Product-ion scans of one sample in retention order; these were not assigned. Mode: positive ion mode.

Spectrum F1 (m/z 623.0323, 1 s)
MZ, rel. int.
331.9537, 0.146
393.9703, 0.296
413.9774, 0.198
415.9732, 0.172
455.9864, 0.243
475.9927, 0.269
477.9883, 0.429
540.0060, 1.000
558.0182, 0.372
623.0319, 0.848

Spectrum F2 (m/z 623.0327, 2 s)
MZ, rel. int.
393.9696, 0.245
413.9785, 0.166
415.9716, 0.156
455.9868, 0.210
475.9925, 0.208
477.9897, 0.391
540.0062, 1.000
541.0081, 0.133
558.0159, 0.349
623.0315, 0.924

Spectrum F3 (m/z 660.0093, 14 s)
MZ, rel. int.
122.9272, 0.172
158.9689, 0.223
191.0838, 0.393
207.0560, 0.150
221.0220, 0.184
226.9610, 1.000
242.9376, 0.582
258.9121, 0.177
271.0848, 0.143
280.1016, 0.219

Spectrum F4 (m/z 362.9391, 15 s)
MZ, rel. int.
104.1106, 0.756
105.1072, 0.082
169.9909, 0.290
185.9707, 0.066
214.0164, 0.242
221.0264, 1.000
229.9833, 0.081
237.0019, 0.348
280.1014, 0.385
296.0740, 0.245

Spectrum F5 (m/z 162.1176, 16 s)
MZ, rel. int.
97.0131, 0.030
101.9280, 0.041
102.0952, 1.000
103.0003, 0.030
103.0430, 0.482
103.0835, 0.053
103.0968, 0.118
144.1116, 0.028
160.1419, 0.029
162.1186, 0.872

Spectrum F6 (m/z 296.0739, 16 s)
MZ, rel. int.
104.1103, 1.000
105.1145, 0.144
125.0230, 0.141
140.0674, 0.173
160.0446, 0.094
169.9936, 0.289
184.0809, 0.133
184.0997, 0.264
184.9855, 0.164
236.9991, 0.250

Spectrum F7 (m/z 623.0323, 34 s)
MZ, rel. int.
280.0928, 0.225
393.9696, 0.304
413.9775, 0.207
415.9785, 0.206
455.9884, 0.303
475.9915, 0.268
477.9871, 0.544
540.0070, 0.915
558.0132, 0.450
623.0292, 1.000

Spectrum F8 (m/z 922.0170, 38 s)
MZ, rel. int.
104.1119, 0.172
221.0254, 0.067
237.0020, 0.051
242.1021, 0.060
258.1014, 0.118
280.0541, 0.062
280.0848, 0.251
296.0688, 0.304
789.9891, 0.076
922.0168, 1.000

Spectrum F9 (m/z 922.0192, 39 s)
MZ, rel. int.
236.9939, 0.042
258.0736, 0.038
258.1135, 0.106
280.0908, 0.281
281.1029, 0.071
296.0625, 0.255
297.0764, 0.053
494.0490, 0.038
673.0698, 0.045
922.0108, 1.000

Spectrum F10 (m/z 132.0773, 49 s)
MZ, rel. int.
103.0544, 0.154
130.0651, 1.000

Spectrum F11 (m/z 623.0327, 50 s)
MZ, rel. int.
331.9552, 0.144
393.9695, 0.247
413.9780, 0.199
415.9724, 0.149
455.9860, 0.197
475.9922, 0.262
477.9917, 0.378
540.0078, 1.000
558.0142, 0.383
623.0344, 0.879

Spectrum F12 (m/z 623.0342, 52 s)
MZ, rel. int.
331.9539, 0.155
393.9704, 0.233
415.9748, 0.125
455.9878, 0.194
475.9935, 0.268
477.9884, 0.445
540.0065, 0.993
541.0089, 0.139
558.0205, 0.326
623.0316, 1.000

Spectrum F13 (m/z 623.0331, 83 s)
MZ, rel. int.
331.9537, 0.154
393.9720, 0.237
413.9752, 0.176
415.9729, 0.147
455.9864, 0.192
475.9920, 0.261
477.9887, 0.404
540.0060, 1.000
558.0179, 0.361
623.0331, 0.878

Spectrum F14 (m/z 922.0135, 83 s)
MZ, rel. int.
241.1257, 0.045
381.1714, 0.012
565.9854, 0.014
677.9929, 0.021
789.9475, 0.016
789.9966, 0.044
922.0123, 1.000

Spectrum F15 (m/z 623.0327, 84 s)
MZ, rel. int.
331.9531, 0.118
393.9696, 0.248
413.9763, 0.157
415.9731, 0.134
455.9854, 0.209
475.9939, 0.215
477.9914, 0.372
540.0051, 1.000
558.0145, 0.291
623.0310, 0.837

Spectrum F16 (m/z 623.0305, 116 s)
MZ, rel. int.
331.9549, 0.123
393.9717, 0.269
413.9759, 0.157
415.9734, 0.145
455.9863, 0.233
475.9938, 0.242
477.9893, 0.414
540.0069, 1.000
558.0187, 0.335
623.0324, 0.962

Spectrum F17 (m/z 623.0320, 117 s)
MZ, rel. int.
331.9514, 0.110
393.9703, 0.258
413.9759, 0.196
415.9744, 0.129
455.9876, 0.221
475.9943, 0.218
477.9873, 0.380
540.0059, 1.000
558.0171, 0.363
623.0313, 0.838

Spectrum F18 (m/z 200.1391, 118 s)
MZ, rel. int.
97.0358, 0.054
99.0422, 0.092
102.9459, 0.071
110.0747, 0.453
114.0432, 0.156
114.0665, 1.000
115.0607, 0.064
156.0818, 0.089
173.0723, 0.063
194.9924, 0.054

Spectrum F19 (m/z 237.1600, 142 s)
MZ, rel. int.
123.0900, 0.286
135.0864, 0.076
137.0905, 0.096
137.1109, 0.357
146.0593, 0.103
149.1024, 0.079
192.0506, 0.079
193.1056, 0.089
193.1277, 0.093
237.1585, 1.000

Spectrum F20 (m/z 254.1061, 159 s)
MZ, rel. int.
137.0626, 0.184
143.0648, 0.167
148.0649, 0.214
150.0542, 0.265
166.0406, 0.172
167.0372, 0.241
196.0624, 0.347
208.1103, 1.000
209.0797, 0.160
209.1143, 0.389

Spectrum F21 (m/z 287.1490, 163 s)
MZ, rel. int.
114.0652, 0.121
115.0483, 0.223
133.0970, 0.076
168.0732, 0.086
211.0898, 0.080
229.0944, 0.108
239.1524, 0.079
241.1421, 0.098
271.1198, 0.076
287.1507, 1.000

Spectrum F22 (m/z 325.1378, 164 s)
MZ, rel. int.
118.0565, 0.054
147.0945, 0.057
173.0732, 0.153
175.0897, 0.143
176.9536, 0.057
182.0494, 0.111
191.0817, 1.000
192.0825, 0.187
208.0281, 0.061
233.0403, 0.059

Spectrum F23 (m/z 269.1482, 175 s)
MZ, rel. int.
127.0437, 0.512
144.0462, 0.887
158.1077, 0.654
178.1274, 1.000
205.1352, 0.572
211.1422, 0.463
225.1028, 0.474
226.1050, 0.519
227.1034, 0.496
253.0911, 0.853

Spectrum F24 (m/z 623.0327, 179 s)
MZ, rel. int.
351.9591, 0.119
393.9724, 0.222
413.9749, 0.161
415.9738, 0.151
455.9886, 0.223
475.9952, 0.236
477.9896, 0.441
540.0067, 1.000
558.0151, 0.334
623.0332, 0.925

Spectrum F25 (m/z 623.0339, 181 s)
MZ, rel. int.
331.9536, 0.137
393.9710, 0.232
413.9776, 0.156
415.9736, 0.150
455.9866, 0.206
475.9938, 0.214
477.9913, 0.435
540.0054, 1.000
558.0190, 0.330
623.0315, 0.982

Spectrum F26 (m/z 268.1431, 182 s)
MZ, rel. int.
120.0837, 0.074
137.0540, 0.044
187.0888, 0.081
215.0272, 0.063
221.1288, 0.057
226.0998, 0.111
227.1047, 0.059
240.1604, 0.045
253.1201, 0.106
268.1459, 1.000

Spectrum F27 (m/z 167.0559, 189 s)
MZ, rel. int.
102.9726, 0.964
118.0610, 0.609
120.0811, 0.579
120.9747, 0.604
133.0115, 0.584
139.1288, 0.482
144.0378, 0.746
145.0438, 0.457
151.0212, 1.000
153.0888, 0.543

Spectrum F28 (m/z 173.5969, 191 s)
MZ, rel. int.
95.0598, 0.131
109.0637, 0.244
110.0684, 0.154
135.0922, 0.114
136.0991, 0.106
137.1094, 1.000
146.0719, 0.210
149.1085, 0.246
150.0140, 0.122
163.1216, 0.355

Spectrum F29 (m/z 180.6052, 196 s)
MZ, rel. int.
95.0595, 0.150
96.0680, 0.195
124.0881, 0.337
135.0906, 0.210
136.0966, 0.481
137.1066, 0.931
152.0671, 0.129
160.0840, 0.158
163.1250, 1.000
164.1303, 0.567

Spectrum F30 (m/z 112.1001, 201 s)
MZ, rel. int.
95.0618, 0.101
98.0867, 1.000
100.0714, 0.073

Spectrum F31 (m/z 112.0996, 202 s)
MZ, rel. int.
98.0829, 1.000
99.0854, 0.168
112.1006, 0.282

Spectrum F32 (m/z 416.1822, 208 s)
MZ, rel. int.
174.9564, 0.242
182.0775, 0.180
201.1208, 0.190
241.0979, 0.159
268.0900, 0.123
269.0952, 0.157
294.1606, 0.131
343.0231, 0.192
347.1252, 1.000
416.1817, 0.154

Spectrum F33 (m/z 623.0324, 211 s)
MZ, rel. int.
393.9722, 0.247
413.9763, 0.162
415.9734, 0.166
455.9871, 0.193
475.9937, 0.228
477.9915, 0.439
540.0059, 1.000
541.0096, 0.122
558.0178, 0.359
623.0316, 0.930

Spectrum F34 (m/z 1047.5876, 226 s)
MZ, rel. int.
335.2353, 0.144
460.2518, 0.463
462.2653, 1.000
463.2704, 0.312
478.2601, 0.500
480.2759, 0.447
496.2740, 0.308
498.2859, 0.207
514.2814, 0.241
516.2961, 0.237

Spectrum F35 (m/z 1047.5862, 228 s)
MZ, rel. int.
460.2509, 0.651
462.2654, 0.923
463.2676, 0.237
478.2601, 1.000
479.2662, 0.304
480.2725, 0.238
496.2715, 0.819
497.2743, 0.266
514.2822, 0.681
515.2863, 0.224

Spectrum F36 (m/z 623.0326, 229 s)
MZ, rel. int.
393.9693, 0.238
413.9778, 0.167
415.9718, 0.154
455.9864, 0.200
475.9934, 0.220
477.9900, 0.398
540.0062, 1.000
541.0081, 0.127
558.0139, 0.332
623.0322, 0.982

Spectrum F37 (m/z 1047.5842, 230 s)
MZ, rel. int.
460.2500, 0.156
462.2656, 1.000
463.2693, 0.279
478.2606, 0.371
480.2754, 0.530
481.2798, 0.132
496.2712, 0.186
498.2865, 0.385
514.2836, 0.213
516.2961, 0.170

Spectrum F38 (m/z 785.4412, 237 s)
MZ, rel. int.
337.2509, 0.176
462.2661, 1.000
463.2691, 0.321
480.2740, 0.394
481.2816, 0.145
498.2869, 0.239
520.2708, 0.219
538.2795, 0.925
539.2800, 0.314
540.2793, 0.105

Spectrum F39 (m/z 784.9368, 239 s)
MZ, rel. int.
337.2527, 0.186
462.2656, 1.000
463.2679, 0.298
480.2752, 0.439
481.2823, 0.137
498.2903, 0.229
520.2701, 0.187
538.2799, 0.953
539.2823, 0.359
540.2840, 0.104

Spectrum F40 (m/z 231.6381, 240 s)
MZ, rel. int.
108.0122, 0.139
126.0235, 1.000
145.0985, 0.331
157.1057, 0.183
158.1130, 0.139
159.1147, 0.140
173.1339, 0.141
199.1447, 0.251
201.1631, 0.144
211.1499, 0.146

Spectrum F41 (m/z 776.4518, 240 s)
MZ, rel. int.
337.2514, 0.156
338.2548, 0.046
462.2658, 1.000
463.2695, 0.303
464.2671, 0.093
480.2766, 0.432
481.2793, 0.135
498.2864, 0.279
499.2907, 0.090
516.2966, 0.104

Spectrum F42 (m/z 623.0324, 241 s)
MZ, rel. int.
331.9520, 0.145
393.9703, 0.254
413.9752, 0.175
415.9730, 0.143
455.9868, 0.195
475.9934, 0.277
477.9903, 0.397
540.0066, 1.000
558.0176, 0.317
623.0314, 0.968

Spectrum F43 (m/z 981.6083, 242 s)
MZ, rel. int.
337.2522, 0.293
412.2868, 0.361
413.2902, 0.178
430.2954, 0.240
462.2653, 1.000
463.2645, 0.431
464.2654, 0.130
480.2775, 0.440
481.2798, 0.110
498.2860, 0.209

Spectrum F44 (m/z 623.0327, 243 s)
MZ, rel. int.
331.9557, 0.131
393.9690, 0.244
413.9746, 0.136
415.9716, 0.136
455.9888, 0.174
475.9927, 0.229
477.9891, 0.418
540.0062, 0.951
558.0185, 0.328
623.0302, 1.000

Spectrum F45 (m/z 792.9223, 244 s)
MZ, rel. int.
337.2499, 0.173
462.2668, 1.000
463.2683, 0.289
464.2741, 0.064
480.2752, 0.287
481.2808, 0.084
498.2890, 0.168
500.2066, 0.100
516.2852, 0.052
538.2850, 0.057

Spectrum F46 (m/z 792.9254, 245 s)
MZ, rel. int.
337.2506, 0.229
462.2668, 1.000
463.2671, 0.278
464.2722, 0.063
480.2766, 0.407
481.2735, 0.099
498.2872, 0.161
500.2113, 0.125
516.2994, 0.065
538.2797, 0.082

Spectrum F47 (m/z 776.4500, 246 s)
MZ, rel. int.
337.2521, 0.169
462.2661, 1.000
463.2692, 0.310
464.2677, 0.091
480.2764, 0.434
481.2798, 0.139
482.2774, 0.045
498.2872, 0.267
499.2905, 0.087
516.2972, 0.096

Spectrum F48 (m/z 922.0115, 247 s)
MZ, rel. int.
337.2508, 0.024
462.2656, 0.102
463.2718, 0.023
480.2805, 0.037
481.2801, 0.015
498.2784, 0.023
499.3106, 0.012
677.9842, 0.014
789.9938, 0.012
922.0159, 1.000

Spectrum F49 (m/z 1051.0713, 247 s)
MZ, rel. int.
462.2649, 1.000
463.2684, 0.380
480.2744, 0.973
481.2819, 0.394
498.2874, 0.849
499.2860, 0.335
516.2976, 0.749
538.2830, 0.811
539.2831, 0.203
1031.6010, 0.378

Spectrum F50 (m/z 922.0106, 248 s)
MZ, rel. int.
337.2540, 0.036
462.2104, 0.028
462.2677, 0.150
463.2710, 0.037
480.2493, 0.031
480.2801, 0.053
498.2862, 0.017
677.9785, 0.022
789.9843, 0.033
922.0126, 1.000

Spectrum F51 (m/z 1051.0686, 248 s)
MZ, rel. int.
462.2669, 1.000
463.2698, 0.295
480.2738, 0.869
481.2803, 0.279
498.2829, 0.929
499.2932, 0.287
516.2974, 0.545
538.2803, 0.847
539.2798, 0.186
1031.5984, 0.314

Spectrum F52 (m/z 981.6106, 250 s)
MZ, rel. int.
337.2528, 0.177
412.2841, 0.145
462.2669, 1.000
463.2693, 0.296
464.2703, 0.082
480.2769, 0.414
481.2821, 0.119
498.2858, 0.240
499.2902, 0.081
516.2991, 0.107

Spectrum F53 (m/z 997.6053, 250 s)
MZ, rel. int.
337.2523, 0.207
410.2713, 0.192
428.2802, 0.332
446.2884, 0.347
462.2666, 1.000
463.2695, 0.301
464.2996, 0.245
480.2822, 0.463
482.3106, 0.405
498.2753, 0.185

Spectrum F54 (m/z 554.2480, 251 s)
MZ, rel. int.
145.1053, 0.016
255.0993, 0.017
500.2039, 0.017
518.2363, 0.019
519.2446, 0.016
536.2437, 0.126
537.1961, 0.033
537.2414, 0.024
538.2403, 0.028
554.2472, 1.000

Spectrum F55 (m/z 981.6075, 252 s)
MZ, rel. int.
337.2534, 0.195
338.2529, 0.062
412.2827, 0.141
462.2660, 1.000
463.2674, 0.318
464.2655, 0.083
480.2731, 0.400
481.2740, 0.090
498.2899, 0.189
516.3030, 0.074

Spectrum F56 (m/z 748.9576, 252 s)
MZ, rel. int.
337.2506, 0.180
412.2837, 0.131
462.2656, 1.000
463.2694, 0.344
464.2632, 0.132
480.2749, 0.425
481.2836, 0.121
498.2326, 0.084
498.2931, 0.189
554.2421, 0.122

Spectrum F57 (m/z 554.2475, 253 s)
MZ, rel. int.
337.2454, 0.013
500.2039, 0.023
518.2316, 0.044
519.2072, 0.012
536.2432, 0.138
537.1761, 0.014
537.2344, 0.031
538.2403, 0.028
552.3025, 0.013
554.2458, 1.000

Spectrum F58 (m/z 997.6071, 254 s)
MZ, rel. int.
337.2519, 0.181
428.2785, 0.246
429.2870, 0.086
446.2891, 0.153
462.2639, 1.000
463.2695, 0.308
464.2779, 0.120
480.2766, 0.437
481.2776, 0.121
498.2881, 0.221

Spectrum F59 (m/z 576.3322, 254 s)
MZ, rel. int.
208.0628, 0.143
209.1346, 0.124
227.1435, 0.245
319.2446, 0.206
337.2481, 0.698
338.2534, 0.214
397.3179, 0.121
462.2672, 1.000
463.2585, 0.262
480.2679, 0.164

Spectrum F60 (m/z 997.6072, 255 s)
MZ, rel. int.
428.2787, 0.250
446.2878, 0.448
447.2919, 0.207
462.2664, 1.000
463.2735, 0.344
464.2931, 0.375
480.2770, 0.583
486.2792, 0.244
498.2875, 0.224
538.2772, 0.403

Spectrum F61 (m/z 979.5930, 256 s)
MZ, rel. int.
337.2520, 0.167
428.2796, 0.159
446.2879, 0.346
447.2923, 0.102
462.2656, 1.000
463.2693, 0.302
464.2957, 0.194
480.2766, 0.443
481.2801, 0.130
498.2861, 0.201

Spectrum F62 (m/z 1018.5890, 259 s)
MZ, rel. int.
403.3189, 0.044
462.2658, 0.145
463.2695, 0.048
464.2810, 1.000
465.2841, 0.304
466.2835, 0.084
480.2759, 0.069
482.2911, 0.175
483.2917, 0.060
500.3013, 0.048

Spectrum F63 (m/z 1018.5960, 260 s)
MZ, rel. int.
337.2504, 0.080
462.2654, 0.495
463.2700, 0.174
464.2809, 1.000
465.2847, 0.320
466.2824, 0.089
480.2763, 0.227
482.2893, 0.166
498.2882, 0.127
522.2850, 0.100

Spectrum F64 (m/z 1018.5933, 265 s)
MZ, rel. int.
462.2663, 0.368
463.2704, 0.131
464.2814, 1.000
465.2845, 0.321
466.2834, 0.103
480.2774, 0.161
482.2908, 0.139
483.2937, 0.055
498.2885, 0.085
522.2896, 0.120

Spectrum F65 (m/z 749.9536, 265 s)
MZ, rel. int.
201.1640, 0.021
339.2645, 0.034
464.2816, 1.000
465.2855, 0.309
466.2816, 0.080
482.2917, 0.127
483.2955, 0.036
500.3027, 0.023

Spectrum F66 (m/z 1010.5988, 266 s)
MZ, rel. int.
462.2680, 0.127
464.2812, 1.000
465.2852, 0.313
466.2805, 0.096
482.2928, 0.472
483.2965, 0.144
498.2886, 0.112
500.3019, 0.189
522.2850, 0.469
523.2899, 0.153

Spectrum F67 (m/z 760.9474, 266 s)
MZ, rel. int.
462.2682, 0.079
464.2812, 1.000
465.2854, 0.310
466.2849, 0.104
482.2925, 0.130
483.2910, 0.052
486.2633, 0.154
504.2764, 0.166
522.2845, 0.356
523.2882, 0.110

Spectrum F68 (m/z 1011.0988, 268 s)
MZ, rel. int.
462.2660, 0.114
464.2814, 1.000
465.2854, 0.307
480.2790, 0.131
482.2932, 0.438
483.2953, 0.132
498.2882, 0.108
500.3024, 0.188
522.2858, 0.478
523.2888, 0.173

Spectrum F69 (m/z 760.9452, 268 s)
MZ, rel. int.
462.2674, 0.087
464.2804, 1.000
465.2849, 0.290
466.2827, 0.090
482.2902, 0.126
486.2641, 0.147
487.2683, 0.051
504.2705, 0.166
522.2838, 0.344
523.2866, 0.103

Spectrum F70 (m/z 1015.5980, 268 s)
MZ, rel. int.
462.2646, 0.391
463.2692, 0.110
464.2816, 1.000
465.2867, 0.297
466.2802, 0.098
480.2751, 0.163
482.2900, 0.143
498.2924, 0.109
522.2869, 0.158
523.2899, 0.065

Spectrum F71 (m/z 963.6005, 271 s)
MZ, rel. int.
337.2528, 0.189
412.2833, 1.000
413.2851, 0.255
428.2800, 0.144
430.2937, 0.770
431.2966, 0.176
448.3030, 0.278
464.2820, 0.728
465.2855, 0.146
466.3121, 0.362

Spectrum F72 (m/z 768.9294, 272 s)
MZ, rel. int.
270.2182, 0.250
271.2219, 0.050
339.2689, 0.069
464.2812, 1.000
465.2837, 0.328
466.2851, 0.077
482.2948, 0.101
502.2315, 0.075
504.2756, 0.053
522.2875, 0.098

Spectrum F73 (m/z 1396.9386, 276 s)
MZ, rel. int.
412.2867, 0.170
430.2975, 0.353
431.3051, 0.085
448.3069, 0.265
449.3046, 0.121
464.2780, 0.103
466.3163, 1.000
467.3129, 0.264
931.6250, 0.176
932.6299, 0.102

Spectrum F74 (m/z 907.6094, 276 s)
MZ, rel. int.
337.2529, 0.259
354.2778, 1.000
355.2806, 0.283
372.2883, 0.759
373.2918, 0.176
390.2978, 0.182
408.3095, 0.336
409.3122, 0.079
464.2815, 0.512
465.2852, 0.165

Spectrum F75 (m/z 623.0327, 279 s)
MZ, rel. int.
393.9704, 0.176
413.9793, 0.120
415.9730, 0.125
455.9881, 0.177
475.9948, 0.200
477.9894, 0.328
540.0070, 0.987
541.0082, 0.128
558.0159, 0.317
623.0323, 1.000

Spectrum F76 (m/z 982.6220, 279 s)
MZ, rel. int.
412.2849, 0.152
413.2877, 0.053
430.2944, 0.118
431.2973, 0.037
448.3042, 0.046
464.2821, 1.000
465.2849, 0.291
466.2871, 0.098
482.2922, 0.134
500.3030, 0.036

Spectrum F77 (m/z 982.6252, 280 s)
MZ, rel. int.
337.2530, 0.068
412.2827, 0.277
413.2875, 0.094
430.2947, 0.168
431.2968, 0.066
448.3036, 0.065
464.2823, 1.000
465.2859, 0.303
466.2898, 0.101
482.2923, 0.114

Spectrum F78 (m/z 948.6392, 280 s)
MZ, rel. int.
337.2512, 0.174
412.2826, 1.000
413.2850, 0.270
414.2926, 0.063
430.2931, 0.649
431.2979, 0.204
448.3053, 0.234
464.2820, 0.226
466.3168, 0.252
467.3132, 0.064

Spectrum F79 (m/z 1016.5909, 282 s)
MZ, rel. int.
462.2653, 0.273
463.2703, 0.086
464.2815, 1.000
465.2850, 0.298
466.2838, 0.101
480.2773, 0.110
482.2915, 0.157
483.2913, 0.065
498.2879, 0.065
522.2859, 0.089

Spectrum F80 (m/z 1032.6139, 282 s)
MZ, rel. int.
343.2616, 0.106
412.2828, 0.069
417.3372, 0.060
453.3601, 0.052
464.2815, 1.000
465.2870, 0.276
466.2834, 0.087
482.2949, 0.209
483.2986, 0.059
500.3061, 0.107

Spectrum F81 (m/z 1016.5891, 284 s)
MZ, rel. int.
343.2648, 0.100
412.2842, 0.123
417.3326, 0.128
430.2930, 0.101
462.2672, 0.240
464.2805, 1.000
465.2851, 0.298
466.2982, 0.097
482.2946, 0.230
500.3015, 0.139

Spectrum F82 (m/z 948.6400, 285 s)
MZ, rel. int.
337.2533, 0.225
412.2835, 1.000
413.2893, 0.360
414.2990, 0.141
430.2948, 0.790
431.2978, 0.219
448.3053, 0.338
464.2805, 0.635
465.2859, 0.201
466.3117, 0.294

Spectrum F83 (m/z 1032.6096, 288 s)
MZ, rel. int.
383.2939, 0.077
401.3020, 0.131
462.2658, 0.066
464.2820, 1.000
465.2860, 0.313
466.2842, 0.091
482.2936, 0.219
483.2950, 0.067
500.3014, 0.178
501.3087, 0.065

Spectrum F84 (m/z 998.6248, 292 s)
MZ, rel. int.
399.3263, 0.313
412.2838, 1.000
413.2888, 0.317
430.2941, 0.728
431.2994, 0.231
448.3050, 0.323
464.2815, 0.276
466.3156, 0.413
479.2815, 0.276
497.2948, 0.261

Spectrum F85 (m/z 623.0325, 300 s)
MZ, rel. int.
393.9727, 0.230
413.9800, 0.149
415.9746, 0.173
445.3279, 0.189
455.9871, 0.186
475.9952, 0.241
477.9886, 0.381
540.0048, 1.000
558.0175, 0.383
623.0324, 0.969

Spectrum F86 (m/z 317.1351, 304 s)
MZ, rel. int.
119.0881, 0.052
137.1046, 0.047
139.9878, 0.048
202.1298, 0.041
218.1864, 0.090
227.1393, 0.062
243.1235, 0.070
245.0722, 0.105
253.2045, 0.067
317.1349, 1.000

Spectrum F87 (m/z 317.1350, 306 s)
MZ, rel. int.
147.1213, 0.061
173.1325, 0.059
204.1772, 0.063
218.1904, 0.210
244.2023, 0.072
245.0791, 0.719
246.0816, 0.145
254.2440, 0.085
303.1096, 0.063
317.1350, 1.000

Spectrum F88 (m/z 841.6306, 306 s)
MZ, rel. int.
321.2568, 0.030
339.2672, 0.096
340.2721, 0.027
356.2950, 0.041
414.2987, 1.000
415.3027, 0.260
416.3039, 0.043
432.3082, 0.195
433.3127, 0.055
450.3199, 0.081

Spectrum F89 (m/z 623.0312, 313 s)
MZ, rel. int.
331.9533, 0.154
393.9715, 0.250
413.9806, 0.169
415.9695, 0.141
455.9840, 0.212
475.9940, 0.266
477.9876, 0.371
540.0045, 0.995
558.0140, 0.329
623.0324, 1.000

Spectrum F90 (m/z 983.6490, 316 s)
MZ, rel. int.
365.3202, 0.404
383.3289, 0.586
384.3330, 0.195
401.3408, 0.300
413.3035, 1.000
414.3074, 0.309
431.3138, 0.892
432.3164, 0.270
463.2848, 0.198
481.2966, 0.262

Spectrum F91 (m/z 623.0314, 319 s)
MZ, rel. int.
331.9504, 0.108
393.9699, 0.202
413.9786, 0.147
415.9702, 0.136
455.9883, 0.207
475.9925, 0.228
477.9875, 0.346
540.0058, 0.988
558.0161, 0.288
623.0331, 1.000

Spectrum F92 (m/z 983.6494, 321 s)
MZ, rel. int.
383.3303, 0.169
401.3404, 0.311
412.2823, 0.368
413.3041, 0.424
430.2956, 0.234
431.3097, 0.374
463.2878, 1.000
464.2928, 0.351
481.2959, 0.826
482.3017, 0.325

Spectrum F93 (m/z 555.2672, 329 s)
MZ, rel. int.
133.0974, 0.064
214.1354, 0.062
268.2711, 0.054
395.2558, 0.057
473.3853, 0.063
475.3342, 0.080
520.2634, 0.066
537.2275, 0.089
537.2601, 0.071
555.2662, 1.000

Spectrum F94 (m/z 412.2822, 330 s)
MZ, rel. int.
119.0851, 0.194
121.1041, 0.165
157.1006, 0.130
159.1198, 0.143
161.1336, 0.131
187.1482, 0.136
201.1686, 0.116
238.2540, 1.000
239.2539, 0.139
256.2646, 0.191

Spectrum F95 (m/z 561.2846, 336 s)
MZ, rel. int.
142.9385, 1.000
144.9400, 0.041
145.0982, 0.036
160.9514, 0.041
365.3036, 0.059
383.3322, 0.033
441.3324, 0.208
442.3344, 0.079
459.3401, 0.074
561.2881, 0.199

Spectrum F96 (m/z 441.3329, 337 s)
MZ, rel. int.
107.0840, 0.079
119.0838, 0.095
147.1108, 0.122
159.1188, 0.088
183.1142, 0.080
213.1690, 0.078
227.1799, 0.081
369.2792, 0.287
370.2763, 0.091
441.3304, 1.000

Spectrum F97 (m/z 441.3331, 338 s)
MZ, rel. int.
147.1202, 0.182
199.1429, 0.122
211.1492, 0.201
213.1651, 0.267
227.1435, 0.144
241.2016, 0.124
337.2448, 0.141
369.2761, 1.000
370.2639, 0.263
441.3368, 0.639

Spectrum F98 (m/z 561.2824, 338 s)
MZ, rel. int.
142.8880, 0.034
142.9388, 1.000
144.9300, 0.040
160.9471, 0.046
365.3172, 0.092
441.2984, 0.106
441.3330, 0.185
442.3213, 0.039
460.3463, 0.036
561.2781, 0.212

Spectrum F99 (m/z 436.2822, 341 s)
MZ, rel. int.
109.0985, 0.089
121.1031, 0.072
155.0086, 0.093
159.1125, 0.161
187.1497, 0.092
264.2639, 1.000
265.2653, 0.144
282.2812, 0.297
367.3003, 0.105
434.2863, 0.102

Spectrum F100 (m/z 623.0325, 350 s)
MZ, rel. int.
393.9723, 0.205
413.9758, 0.159
415.9727, 0.175
455.9923, 0.188
475.9948, 0.234
477.9884, 0.454
540.0040, 1.000
541.0058, 0.146
558.0174, 0.388
623.0298, 0.981

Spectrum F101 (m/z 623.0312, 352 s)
MZ, rel. int.
393.9700, 0.238
413.9723, 0.145
415.9663, 0.121
455.9843, 0.196
475.9959, 0.261
477.9893, 0.392
540.0068, 1.000
541.0042, 0.107
558.0155, 0.304
623.0310, 0.837

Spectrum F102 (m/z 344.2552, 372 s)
MZ, rel. int.
105.0335, 0.106
112.1097, 0.057
163.0760, 0.068
184.0704, 0.080
262.1467, 0.060
283.2543, 0.350
284.2713, 0.167
342.2852, 0.075
342.3161, 0.155
344.2565, 1.000

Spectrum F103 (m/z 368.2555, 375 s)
MZ, rel. int.
109.1010, 0.091
149.0250, 0.175
264.9803, 0.093
292.9774, 0.281
294.9762, 0.212
309.2787, 1.000
310.2860, 0.140
324.3287, 0.176
366.2715, 0.087
368.2568, 0.600

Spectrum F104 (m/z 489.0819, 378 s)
MZ, rel. int.
149.0233, 0.123
150.0280, 0.024
204.9624, 0.087
245.0775, 0.053
282.2831, 0.021
284.9968, 0.026
318.3231, 0.036
433.0079, 0.026
471.3070, 0.027
489.0839, 1.000

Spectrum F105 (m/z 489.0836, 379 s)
MZ, rel. int.
149.0250, 0.276
160.9695, 0.036
204.9614, 0.108
206.9583, 0.040
245.0800, 0.058
271.0877, 0.060
297.0634, 0.097
318.3158, 0.056
433.0166, 0.038
489.0828, 1.000

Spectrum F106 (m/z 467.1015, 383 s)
MZ, rel. int.
149.0235, 1.000
150.0273, 0.067
199.0070, 0.149
201.0070, 0.093
202.9663, 0.081
204.9652, 0.054
227.0033, 0.153
228.9978, 0.080
245.0117, 0.101
247.0097, 0.042

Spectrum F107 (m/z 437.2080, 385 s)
MZ, rel. int.
195.0129, 0.263
241.0025, 0.289
266.2829, 0.374
283.0848, 0.153
297.0633, 1.000
315.0725, 0.313
353.1291, 0.338
371.0070, 0.190
409.1905, 0.257
427.0756, 0.158

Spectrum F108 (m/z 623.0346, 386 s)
MZ, rel. int.
393.9722, 0.221
413.9722, 0.140
415.9686, 0.143
455.9896, 0.204
476.0014, 0.198
477.9932, 0.419
540.0099, 0.960
541.0125, 0.145
558.0156, 0.351
623.0323, 1.000

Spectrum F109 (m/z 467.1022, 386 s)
MZ, rel. int.
149.0240, 1.000
158.9754, 0.108
199.0081, 0.077
202.9667, 0.769
203.9710, 0.094
204.9631, 0.394
216.9821, 0.272
218.9784, 0.123
245.0120, 0.109
294.3145, 0.115

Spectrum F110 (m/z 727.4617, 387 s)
MZ, rel. int.
120.0797, 0.013
184.0727, 0.034
245.0146, 0.010
257.0761, 0.018
446.9745, 0.006
447.0345, 0.050
448.0393, 0.016
449.0318, 0.039
450.0355, 0.014
727.4583, 1.000

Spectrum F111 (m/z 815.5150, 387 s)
MZ, rel. int.
142.9400, 0.009
184.0467, 0.011
184.0745, 0.035
351.2365, 0.008
485.3246, 0.045
486.2461, 0.008
486.2987, 0.009
486.3336, 0.009
489.0832, 0.011
815.5116, 1.000

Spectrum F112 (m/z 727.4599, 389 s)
MZ, rel. int.
120.0678, 0.007
184.0723, 0.019
388.2420, 0.006
447.0336, 0.011
449.0328, 0.005
727.4584, 1.000

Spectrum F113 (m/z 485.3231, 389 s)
MZ, rel. int.
149.0218, 0.143
184.0722, 0.055
190.9665, 0.049
212.9902, 0.027
247.2120, 0.031
445.2711, 0.030
463.2398, 0.027
481.2627, 0.030
482.3625, 0.075
485.3235, 1.000

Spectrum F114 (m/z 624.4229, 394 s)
MZ, rel. int.
301.1398, 0.538
302.1425, 0.105
346.2700, 0.829
347.2746, 0.166
455.9866, 0.047
475.9950, 0.052
477.9874, 0.070
540.0059, 0.180
558.0175, 0.053
622.0282, 1.000

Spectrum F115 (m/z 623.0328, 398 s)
MZ, rel. int.
301.1413, 0.355
346.2715, 0.426
393.9729, 0.204
415.9712, 0.133
455.9874, 0.183
475.9939, 0.274
477.9874, 0.379
540.0076, 1.000
558.0212, 0.285
623.0333, 0.971

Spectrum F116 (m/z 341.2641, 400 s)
MZ, rel. int.
95.0882, 0.035
106.0547, 0.023
149.0280, 0.046
212.2262, 0.025
252.0905, 0.024
254.1559, 0.028
301.0751, 0.033
301.1343, 0.100
339.1657, 0.029
341.2650, 1.000

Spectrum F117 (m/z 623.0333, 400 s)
MZ, rel. int.
301.1432, 0.292
346.2708, 0.402
393.9716, 0.247
415.9697, 0.170
455.9924, 0.228
475.9922, 0.289
477.9910, 0.366
540.0076, 0.888
558.0116, 0.280
623.0327, 1.000

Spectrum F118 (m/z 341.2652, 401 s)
MZ, rel. int.
101.0063, 0.039
165.1160, 0.048
178.0422, 0.043
225.1726, 0.039
267.1677, 0.038
301.1320, 0.199
302.1184, 0.037
322.2975, 0.037
341.2649, 1.000

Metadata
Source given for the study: animalia
Acquired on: maXis
Preparation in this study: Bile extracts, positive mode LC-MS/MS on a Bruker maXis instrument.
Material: bile
Method: positive mode LC-MS/MS, maXis
Data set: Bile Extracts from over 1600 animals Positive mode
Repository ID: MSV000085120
